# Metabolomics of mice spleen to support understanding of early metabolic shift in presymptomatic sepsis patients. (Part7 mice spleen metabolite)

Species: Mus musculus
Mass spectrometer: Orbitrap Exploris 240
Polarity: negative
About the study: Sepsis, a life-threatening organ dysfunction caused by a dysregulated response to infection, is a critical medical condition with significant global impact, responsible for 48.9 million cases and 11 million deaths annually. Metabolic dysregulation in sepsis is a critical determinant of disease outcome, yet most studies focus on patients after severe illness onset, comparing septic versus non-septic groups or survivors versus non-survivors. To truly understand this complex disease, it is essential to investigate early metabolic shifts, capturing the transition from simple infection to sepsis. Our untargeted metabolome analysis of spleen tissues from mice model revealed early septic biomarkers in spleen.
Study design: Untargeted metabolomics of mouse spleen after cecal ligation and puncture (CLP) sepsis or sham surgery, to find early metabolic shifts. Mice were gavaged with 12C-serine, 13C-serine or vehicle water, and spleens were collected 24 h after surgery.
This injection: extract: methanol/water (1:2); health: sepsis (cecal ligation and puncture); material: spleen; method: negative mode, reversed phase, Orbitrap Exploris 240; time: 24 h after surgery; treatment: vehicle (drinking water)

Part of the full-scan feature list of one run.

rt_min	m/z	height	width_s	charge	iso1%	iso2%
1.83	258.999	7.2e4	4	-	-	-
1.83	87.925	7.2e4	3	-	-	-
1.83	335.076	7.1e4	2	-	-	-
1.83	529.085	6.9e4	2	-	-	-
1.83	361.010	6.6e4	3	-	-	-
1.83	234.007	6.0e4	3	-	-	-
1.83	269.014	6.0e4	3	-	-	-
1.83	319.961	5.9e4	3	-	-	-
1.83	345.045	5.9e4	3	-	-	-
1.83	218.013	5.7e4	3	-	-	-
1.83	376.078	5.6e4	3	-	-	-
1.83	215.996	5.2e4	3	-	-	-
1.83	241.012	5.2e4	5	-	-	-
1.84	446.061	3.3e5	3	1	14	-
1.84	250.965	2.7e5	4	-	-	-
1.84	252.962	9.9e4	3	-	-	-
1.84	103.920	9.8e4	4	-	-	-
1.84	389.005	7.7e4	3	-	-	-
1.84	205.968	7.7e4	3	-	-	-
1.84	89.941	7.7e4	3	-	-	-
1.84	349.058	7.4e4	3	-	-	-
1.84	318.953	7.4e4	4	-	-	-
1.84	215.009	5.4e4	3	-	-	-
1.84	198.994	5.4e4	3	-	-	-
1.84	407.932	5.3e4	4	-	-	-
1.84	458.011	5.1e4	3	-	-	-
1.84	268.015	5.1e4	3	-	-	-
1.85	276.139	4.2e5	3	1	11	-
1.85	328.982	1.9e5	4	-	-	-
1.85	240.937	1.5e5	4	-	-	-
1.85	582.866	1.2e5	4	1	25	-
1.85	143.935	1.2e5	25	-	-	-
1.85	242.934	1.1e5	4	-	-	-
1.85	374.987	8.9e4	4	-	-	-
1.85	213.918	6.7e4	5	-	-	-
1.85	319.028	6.5e4	5	-	-	-
1.85	273.972	6.4e4	4	-	-	-
1.85	278.910	5.3e4	5	-	-	-
1.85	276.913	5.3e4	5	-	-	-
1.86	304.034	7.9e4	3	-	-	-
1.86	162.893	5.4e4	26	-	-	-
1.87	665.215	5.9e4	2	-	-	-
1.87	711.221	5.7e4	2	-	-	-
1.88	213.873	6.1e4	3	-	-	-
1.88	233.078	5.6e4	3	-	-	-
1.88	228.846	5.3e4	3	-	-	-
1.90	243.099	9.3e4	3	-	-	-
1.90	323.029	7.0e4	3	-	-	-
1.91	173.093	4.2e5	3	-	-	-
1.91	304.869	2.2e5	28	1	20	-
1.91	303.029	2.1e5	3	-	-	-
1.91	291.992	2.1e5	3	-	-	-
1.91	293.000	1.7e5	3	-	-	-
1.91	305.029	1.7e5	3	-	-	-
1.91	302.021	1.6e5	3	-	-	-
1.91	319.073	8.8e4	3	-	-	-
1.91	325.974	7.6e4	3	-	-	-
1.91	350.975	6.7e4	3	-	-	-
1.91	286.026	6.5e4	3	-	-	-
1.91	344.031	6.3e4	2	-	-	-
1.91	307.025	6.2e4	3	-	-	-
1.91	293.989	5.9e4	3	-	-	-
1.92	339.838	9.4e4	8	1	19	34
1.93	160.842	4.5e5	14	1	4	92
1.93	272.958	1.6e5	2	-	-	-
1.93	304.984	1.4e5	2	-	-	-
1.93	258.978	1.4e5	3	-	-	-
1.93	128.035	9.2e4	3	-	-	-
1.93	305.992	9.1e4	3	-	-	-
1.93	183.848	9.1e4	8	-	-	-
1.93	192.034	8.6e4	3	-	-	-
1.93	463.923	8.5e4	3	-	-	-
1.93	238.858	6.8e4	5	-	-	-
1.93	262.929	6.2e4	2	-	-	-
1.94	164.836	1.3e5	15	-	-	-
1.94	239.903	1.2e5	14	-	-	-
1.94	256.955	9.9e4	13	-	-	-
1.94	187.861	8.7e4	6	-	-	-
1.94	170.833	7.4e4	15	-	-	-
1.94	189.858	6.3e4	6	-	-	-
1.94	257.914	6.2e4	14	-	-	-
1.94	185.845	6.1e4	8	-	-	-
1.95	221.842	1.4e5	13	-	-	-
1.95	178.018	1.3e5	3	-	-	-
1.95	171.077	8.1e4	5	-	-	-
1.95	231.871	7.2e4	13	-	-	-
1.96	244.167	2.5e5	3	-	-	-
1.96	219.845	2.3e5	9	-	-	-
1.96	197.808	1.3e5	9	-	-	-
1.96	257.819	9.9e4	10	-	-	-
1.96	303.913	6.2e4	13	-	-	-
1.96	235.039	6.1e4	3	-	-	-
1.98	274.141	2.8e5	3	1	11	-
1.98	229.874	2.0e5	13	-	-	-
1.98	465.787	8.8e4	14	-	-	-
1.98	265.851	5.2e4	9	-	-	-
1.99	203.067	1.0e5	3	-	-	-
1.99	321.930	8.3e4	4	-	-	-
1.99	355.910	8.2e4	4	-	-	-
1.99	340.943	7.9e4	4	-	-	-
1.99	315.941	6.1e4	4	-	-	-
1.99	395.953	6.0e4	4	-	-	-
1.99	168.836	5.9e4	13	-	-	-
1.99	274.105	5.2e4	3	-	-	-
2.00	353.913	1.1e5	4	-	-	-
2.00	173.926	1.0e5	9	-	-	-
2.00	85.947	6.6e4	9	-	-	-
2.00	270.157	6.3e4	4	-	-	-
2.00	102.934	6.2e4	9	-	-	-
2.01	511.793	9.9e4	14	-	-	-
2.01	338.859	5.4e4	13	-	-	-
2.01	494.790	5.2e4	13	1	24	-
2.02	148.879	8.0e4	9	-	-	-
2.02	201.088	6.5e4	11	-	-	-
2.04	163.847	2.1e5	8	-	-	-
2.04	161.850	2.0e5	8	-	-	-
2.04	209.834	1.7e5	8	-	-	-
2.04	187.874	1.6e5	8	-	-	-
2.04	219.863	1.5e5	8	-	-	-
2.04	129.867	1.2e5	8	-	-	-
2.04	195.811	1.1e5	9	-	-	-
2.04	238.875	1.0e5	8	-	-	-
2.04	213.873	8.7e4	8	-	-	-
2.04	123.878	7.5e4	8	-	-	-
2.04	228.846	7.5e4	8	-	-	-
2.04	265.890	6.9e4	4	-	-	-
2.04	199.805	6.6e4	9	-	-	-
2.04	165.844	6.2e4	8	-	-	-
2.04	283.856	5.2e4	8	-	-	-
2.05	197.902	4.4e5	9	-	-	-
2.05	137.899	4.1e5	10	-	-	-
2.05	129.936	1.9e5	11	-	-	-
2.05	199.899	1.5e5	9	-	-	-
2.05	123.902	1.4e5	9	-	-	-
2.05	153.913	1.2e5	9	-	-	-
2.05	189.870	1.2e5	8	-	-	-
2.05	255.822	9.9e4	10	-	-	-
2.05	223.902	8.4e4	10	-	-	-
2.05	293.885	8.4e4	8	-	-	-
2.05	133.907	7.8e4	9	-	-	-
2.05	143.884	7.2e4	8	-	-	-
2.05	275.919	5.5e4	10	-	-	-
2.06	100.934	2.9e5	8	-	-	-
2.06	116.929	2.2e5	8	-	-	-
2.06	144.923	8.8e4	9	-	-	-
2.07	249.055	1.1e5	4	-	-	-
2.09	173.962	2.7e5	4	-	-	-
2.09	227.937	2.2e5	5	-	-	-
2.09	244.968	1.6e5	4	-	-	-
2.09	155.952	1.2e5	5	-	-	-
2.09	183.947	9.3e4	4	-	-	-
2.09	169.899	9.3e4	7	-	-	-
2.09	389.168	6.6e4	4	-	-	-
2.09	199.978	6.2e4	4	-	-	-
2.09	241.974	6.0e4	4	-	-	-
2.09	225.957	5.9e4	4	-	-	-
2.10	178.920	3.8e5	4	-	-	-
2.10	186.046	3.4e5	4	-	-	-
2.10	232.976	2.4e5	3	-	-	-
2.10	346.880	2.0e5	5	1	13	-
2.10	187.978	2.0e5	4	-	-	-
2.10	268.978	1.9e5	4	-	-	-
2.10	229.952	1.9e5	4	-	-	-
2.10	188.949	1.8e5	4	-	-	-
2.10	229.972	1.6e5	4	-	-	-
2.10	332.900	1.2e5	4	-	-	-
2.10	203.014	1.2e5	4	-	-	-
2.10	144.959	1.1e5	4	-	-	-
2.10	313.005	1.1e5	4	-	-	-
2.10	377.898	9.3e4	4	-	-	-
2.10	420.916	8.9e4	4	1	30	-
2.10	214.897	7.5e4	3	-	-	-
2.10	375.918	7.2e4	3	-	-	-
2.10	464.943	6.7e4	4	-	-	-
2.10	185.963	6.6e4	4	-	-	-
2.10	188.921	6.3e4	4	-	-	-
2.10	87.009	6.2e4	4	-	-	-
2.10	376.926	6.0e4	2	-	-	-
2.10	367.869	5.5e4	4	-	-	-
2.10	242.979	5.4e4	4	-	-	-
2.10	234.976	5.3e4	4	-	-	-
2.11	180.917	1.1e5	4	-	-	-
2.11	392.886	8.0e4	5	-	-	-
2.11	374.042	6.9e4	4	-	-	-
2.11	115.021	6.9e4	4	-	-	-
2.11	334.880	6.0e4	7	-	-	-
2.11	267.944	5.2e4	4	-	-	-
2.12	331.024	7.8e4	4	-	-	-
2.12	256.911	6.8e4	7	-	-	-
2.12	99.926	5.6e4	7	-	-	-
2.13	213.889	3.1e5	7	-	-	-
2.13	262.087	1.5e5	4	-	-	-
2.13	233.947	1.2e5	8	-	-	-
2.13	262.910	1.1e5	8	-	-	-
2.13	201.958	8.4e4	6	-	-	-
2.13	179.928	7.1e4	7	-	-	-
2.13	260.909	6.9e4	8	-	-	-
2.13	259.910	6.6e4	8	-	-	-
2.13	225.915	5.5e4	8	-	-	-
2.15	215.886	2.1e5	8	-	-	-
